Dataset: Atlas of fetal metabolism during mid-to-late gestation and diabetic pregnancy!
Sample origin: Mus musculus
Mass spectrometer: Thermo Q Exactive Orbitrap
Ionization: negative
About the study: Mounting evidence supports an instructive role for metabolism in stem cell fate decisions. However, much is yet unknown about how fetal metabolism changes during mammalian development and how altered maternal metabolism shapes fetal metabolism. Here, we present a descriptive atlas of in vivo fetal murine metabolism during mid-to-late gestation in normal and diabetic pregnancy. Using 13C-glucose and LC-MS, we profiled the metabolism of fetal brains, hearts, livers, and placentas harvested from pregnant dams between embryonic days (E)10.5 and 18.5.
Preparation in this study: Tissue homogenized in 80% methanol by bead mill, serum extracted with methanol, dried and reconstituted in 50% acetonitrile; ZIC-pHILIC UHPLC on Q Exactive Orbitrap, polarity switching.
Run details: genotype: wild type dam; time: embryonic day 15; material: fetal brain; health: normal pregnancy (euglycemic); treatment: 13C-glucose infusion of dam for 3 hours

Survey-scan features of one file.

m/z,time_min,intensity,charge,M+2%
183.002,11.01,1.0e4,-,-
148.031,11.01,9.6e3,-,-
286.066,11.06,3.6e4,-,-
326.058,11.06,3.5e4,-,-
189.123,11.06,3.1e4,-,-
402.053,11.06,2.9e4,-,-
503.957,11.06,2.1e4,-,-
252.467,11.06,1.8e4,-,-
130.031,11.06,1.3e4,-,-
458.945,11.06,9.2e3,-,-
304.059,11.13,1.6e5,1,-
248.022,11.13,7.0e4,1,16
370.018,11.13,3.8e4,-,-
161.091,11.13,9.4e3,-,-
462.064,11.18,2.1e5,1,20
230.528,11.18,1.2e5,2,-
422.085,11.18,1.1e5,1,-
484.046,11.18,3.8e4,1,-
204.031,11.18,2.2e4,-,-
328.056,11.18,1.9e4,-,-
116.981,11.18,1.7e4,-,-
131.081,11.24,1.4e5,1,-
251.040,11.24,2.3e4,-,-
189.071,11.24,1.5e4,-,-
305.046,11.24,1.4e4,-,-
210.538,11.24,1.2e4,-,-
161.992,11.24,1.1e4,-,-
167.052,11.24,1.0e4,-,-
205.049,11.24,9.9e3,-,-
273.022,11.24,9.5e3,-,-
136.960,11.30,4.7e4,-,-
152.925,11.30,2.7e4,-,-
161.007,11.30,1.8e4,-,-
432.123,11.30,1.7e4,-,-
174.916,11.30,1.7e4,-,-
386.031,11.30,1.4e4,-,-
145.012,11.30,1.1e4,-,-
242.871,11.36,9.5e4,-,-
236.869,11.36,9.5e4,-,-
182.938,11.36,5.7e4,-,-
